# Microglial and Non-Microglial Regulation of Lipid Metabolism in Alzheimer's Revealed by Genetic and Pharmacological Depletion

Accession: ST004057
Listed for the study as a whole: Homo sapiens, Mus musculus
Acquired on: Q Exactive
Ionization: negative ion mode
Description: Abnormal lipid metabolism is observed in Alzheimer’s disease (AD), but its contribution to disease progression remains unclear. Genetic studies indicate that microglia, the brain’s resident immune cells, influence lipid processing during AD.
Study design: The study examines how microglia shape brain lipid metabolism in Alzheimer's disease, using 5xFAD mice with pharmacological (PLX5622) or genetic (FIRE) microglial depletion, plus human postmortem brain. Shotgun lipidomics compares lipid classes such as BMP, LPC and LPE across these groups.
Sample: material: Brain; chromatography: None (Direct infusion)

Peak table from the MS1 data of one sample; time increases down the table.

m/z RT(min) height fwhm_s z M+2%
984.937 3.30 5.3e4 5 - -
916.507 3.31 6.1e4 9 - -
838.935 3.31 5.3e4 12 - -
801.480 3.31 4.6e4 4 - -
575.944 3.31 4.5e4 4 - -
912.456 3.31 6.1e4 12 - -
833.643 3.31 5.8e4 8 - -
676.440 3.31 5.3e4 4 - -
781.513 3.31 5.2e4 4 - -
843.627 3.31 5.2e4 18 - -
717.938 3.31 5.1e4 3 - -
855.520 3.31 4.0e4 5 - -
532.296 3.32 4.3e4 16 - -
809.588 3.33 6.0e4 10 - -
734.531 3.33 5.5e4 10 - -
851.493 3.33 4.5e4 7 - -
872.517 3.34 4.4e4 4 - -
558.330 3.35 5.6e4 5 - -
659.517 3.35 4.2e4 3 - -
508.955 3.38 5.9e4 8 - -
902.517 3.38 5.9e4 24 - -
772.581 3.38 5.3e4 7 - -
660.445 3.40 6.2e4 6 - -
830.481 3.40 4.7e4 7 - -
783.529 3.40 4.6e4 6 - -
891.921 3.41 5.8e4 3 - -
833.643 3.41 5.4e4 5 - -
984.935 3.41 5.3e4 7 - -
887.923 3.41 5.1e4 10 - -
800.561 3.41 4.8e4 5 - -
910.934 3.42 6.0e4 8 - -
566.951 3.42 5.0e4 3 - -
926.423 3.42 4.8e4 5 - -
916.506 3.44 5.8e4 4 - -
872.516 3.44 5.4e4 4 - -
754.493 3.44 5.2e4 12 - -
864.565 3.45 6.1e4 14 - -
702.541 3.45 5.8e4 23 - -
579.445 3.45 5.0e4 3 - -
738.957 3.45 5.5e4 7 - -
851.609 3.45 5.4e4 4 - -
633.501 3.46 5.4e4 3 - -
710.947 3.46 5.1e4 9 - -
825.520 3.47 6.0e4 16 - -
620.959 3.47 5.6e4 11 - -
721.939 3.47 5.3e4 9 - -
810.941 3.47 4.9e4 4 - -
781.473 3.47 4.5e4 6 - -
877.622 3.48 5.1e4 8 - -
880.608 3.49 5.5e4 3 - -
518.970 3.49 5.5e4 11 - -
660.951 3.49 5.3e4 9 - -
895.483 3.49 4.8e4 6 - -
558.403 3.49 4.1e4 3 - -
802.938 3.50 5.0e4 9 - -
910.548 3.51 5.5e4 14 - -
859.426 3.52 5.0e4 2 - -
830.482 3.52 4.8e4 3 - -
680.507 3.53 4.6e4 4 - -
871.558 3.55 5.9e4 13 - -
730.562 3.55 5.4e4 3 - -
874.485 3.55 5.0e4 5 - -
572.478 3.55 4.4e4 8 - -
872.517 3.55 4.4e4 5 - -
838.935 3.55 4.3e4 4 - -
895.577 3.56 4.3e4 4 - -
510.455 3.57 5.9e4 6 - -
903.602 3.57 5.8e4 4 - -
912.456 3.57 5.7e4 9 - -
801.481 3.58 6.0e4 9 - -
633.500 3.58 5.6e4 12 - -
524.296 3.58 5.2e4 20 - -
859.622 3.58 4.8e4 6 - -
916.506 3.58 4.5e4 4 - -
910.934 3.58 5.9e4 8 - -
810.941 3.58 5.2e4 5 - -
834.575 3.59 4.8e4 8 - -
726.453 3.59 4.8e4 5 - -
859.520 3.62 6.1e4 6 - -
936.936 3.62 5.2e4 5 - -
680.507 3.62 5.0e4 3 - -
836.469 3.62 4.9e4 9 - -
834.569 3.62 4.5e4 14 - -
792.565 3.63 5.8e4 14 - -
833.643 3.63 5.7e4 8 - -
871.929 3.64 4.7e4 6 - -
718.524 3.64 4.5e4 5 - -
810.539 3.65 5.9e4 3 - -
618.963 3.66 5.9e4 14 - -
864.564 3.66 4.6e4 4 - -
767.934 3.67 5.8e4 5 - -
781.512 3.67 5.5e4 6 - -
558.330 3.68 6.1e4 10 - -
874.485 3.68 5.9e4 3 - -
784.949 3.68 5.8e4 3 - -
619.285 3.68 5.1e4 10 - -
702.945 3.68 5.1e4 3 - -
785.486 3.68 4.6e4 7 - -
843.627 3.68 4.6e4 2 - -
572.478 3.69 5.9e4 5 - -
691.942 3.69 5.8e4 7 - -
984.936 3.71 5.7e4 9 - -
855.520 3.71 5.5e4 6 - -
754.512 3.72 5.1e4 7 - -
859.622 3.72 6.1e4 5 - -
838.936 3.72 5.3e4 6 - -
835.948 3.73 5.6e4 6 - -
680.507 3.73 5.4e4 5 - -
718.956 3.74 6.2e4 8 - -
546.311 3.74 5.9e4 14 - -
525.957 3.74 5.6e4 12 - -
880.608 3.74 5.5e4 5 - -
689.482 3.74 4.2e4 4 - -
770.566 3.75 6.0e4 4 - -
850.567 3.76 6.0e4 12 - -
814.719 3.76 5.7e4 6 - -
634.958 3.76 5.1e4 6 - -
702.962 3.77 6.1e4 5 - -
872.516 3.77 5.6e4 4 - -
874.485 3.77 4.7e4 3 - -
672.877 3.78 5.6e4 4 - -
734.530 3.78 4.7e4 8 - -
662.536 3.79 4.1e4 4 - -
730.562 3.80 4.3e4 3 - -
866.500 3.82 5.1e4 6 - -
838.935 3.82 4.9e4 4 - -
893.427 3.83 5.9e4 5 - -
959.417 3.83 5.9e4 5 - -
718.940 3.83 5.8e4 6 - -
830.624 3.83 5.6e4 4 - -
805.471 3.83 4.8e4 6 - -
984.935 3.85 5.2e4 3 - -
583.428 3.85 4.6e4 4 - -
801.481 3.86 5.9e4 5 - -
726.437 3.86 5.8e4 5 - -
877.622 3.86 5.0e4 4 - -
834.568 3.86 4.7e4 5 - -
864.564 3.87 5.0e4 3 - -
908.637 3.88 5.9e4 4 - -
780.408 3.88 5.3e4 6 - -
971.921 3.88 4.9e4 3 - -
781.512 3.88 4.7e4 4 - -
838.536 3.88 4.5e4 4 - -
783.529 3.90 3.8e4 5 - -
702.945 3.92 4.5e4 11 - -
631.485 3.93 5.2e4 7 - -
744.411 3.93 5.8e4 13 - -
878.518 3.94 5.3e4 2 - -
858.654 3.94 5.1e4 4 - -
895.577 3.94 4.8e4 3 - -
802.937 3.98 5.8e4 5 - -
